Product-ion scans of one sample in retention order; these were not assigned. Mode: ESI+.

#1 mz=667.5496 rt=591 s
Mass	90.975	103.072	115.127	158.965	171.969	177.127	226.943	283.242	300.828	320.874	329.217	369.298	376.897	396.338	439.307	479.760	580.895	664.966	665.130	665.464	665.532	667.545
Abund	14	16	14	14	14	13	28	15	15	15	13	13	15	14	14	13	17	15	15	19	43	100

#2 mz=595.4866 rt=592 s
Mass	225.162	226.954	252.881	269.249	279.259	284.834	290.837	309.370	320.859	358.840	459.261	459.866	460.928	465.884	466.798	478.732	524.813	549.712	553.087	589.449	593.432	595.490
Abund	31	31	21	26	25	31	25	21	21	20	21	20	20	25	20	20	22	22	21	28	20	100

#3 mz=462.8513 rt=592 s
Mass	80.923	90.973	113.129	158.963	183.202	184.882	192.937	200.948	210.139	226.951	228.939	238.911	249.124	256.966	298.859	301.842	326.815	369.852	379.828	415.983	417.261	454.824
Abund	56	72	46	59	28	35	33	43	35	100	31	30	23	25	29	35	28	34	30	40	33	45

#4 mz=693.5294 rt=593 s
Mass	85.102	90.976	115.074	115.114	117.087	173.150	216.925	241.207	269.247	272.208	283.261	298.739	299.241	348.281	417.960	488.889	511.887	685.505	687.462	688.484	690.610	691.633
Abund	30	39	32	100	96	65	32	43	59	28	61	35	31	30	29	33	29	55	28	29	36	32

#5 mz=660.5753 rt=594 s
Mass	125.124	169.185	181.085	184.896	199.160	219.218	252.883	253.211	255.227	267.229	281.246	281.296	283.262	284.266	311.296	446.868	456.841	536.873	563.369	575.656	592.993	660.575
Abund	22	20	22	24	19	26	27	19	46	26	100	22	54	20	20	21	20	20	21	22	22	57

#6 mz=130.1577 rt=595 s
Mass	82.885	89.060	109.021	111.020	111.946	114.091	120.022	130.158
Abund	3	8	19	23	5	12	17	100

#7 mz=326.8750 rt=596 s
Mass	90.978	97.048	130.970	158.967	189.055	215.887	216.890	230.878	243.878	282.835	284.912	302.925	307.311	325.201
Abund	45	13	46	100	59	21	52	42	24	30	28	41	17	38

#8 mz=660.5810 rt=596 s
Mass	169.211	179.143	184.890	207.214	213.177	227.189	252.884	255.228	267.230	281.246	281.306	282.254	282.972	283.262	284.268	306.886	320.858	354.936	388.850	577.351	622.638	660.585
Abund	40	42	50	29	31	30	29	27	36	100	31	30	27	85	34	34	46	33	80	32	33	52

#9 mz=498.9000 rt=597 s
Mass	90.975	158.961	210.114	211.112	226.948	227.942	231.887	250.882	273.019	280.889	294.930	349.139	349.191	351.211	362.932	363.946	381.329	388.850	411.302	415.023	430.921	479.394
Abund	30	22	22	19	100	19	17	17	20	18	36	19	15	16	24	19	16	18	22	28	23	16

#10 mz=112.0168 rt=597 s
Mass	101.042	109.012	110.013
Abund	25	61	100

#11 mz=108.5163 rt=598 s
Mass	86.006	86.027	87.998	88.024	91.944	95.884	97.008	98.012	99.012	99.111	100.012	100.027	107.014
Abund	15	16	14	15	3	12	33	100	17	4	16	15	13

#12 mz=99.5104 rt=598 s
Mass	74.933	79.017	82.009	87.001	88.001	88.024	89.003	91.028	97.009	97.028	98.007
Abund	18	100	13	27	24	66	33	19	74	24	38

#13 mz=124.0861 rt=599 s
Mass	86.992	88.953	88.991	91.028	100.033	102.035	105.000	106.934	106.959	109.041	121.955	124.084
Abund	51	35	21	28	60	37	27	25	32	29	25	100

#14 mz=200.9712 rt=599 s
Mass	96.934	97.935	97.964	115.944	117.975	124.036	135.990	141.971	143.960	146.967	150.061	153.957	155.972	156.977	158.950	159.964	160.949	176.976	179.023	179.966	184.982	200.970
Abund	51	23	28	27	31	27	25	28	27	26	52	37	100	25	25	24	24	30	30	40	30	70

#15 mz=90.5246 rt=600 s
Mass	77.998	79.015	87.003	87.023	88.022	88.061	88.080
Abund	7	67	33	7	100	1	2

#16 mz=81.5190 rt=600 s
Mass	79.017	79.297	79.425
Abund	100	17	11

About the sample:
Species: Homo sapiens
Mass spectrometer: maXis
Study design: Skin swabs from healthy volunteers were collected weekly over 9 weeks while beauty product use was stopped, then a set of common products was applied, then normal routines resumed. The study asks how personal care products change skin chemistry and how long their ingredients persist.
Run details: time: week 9; clinical group: healthy; treatment: personal products resumed; material: skin swab, Foot; method: C18 positive ESI, maXis Q-TOF
Dataset: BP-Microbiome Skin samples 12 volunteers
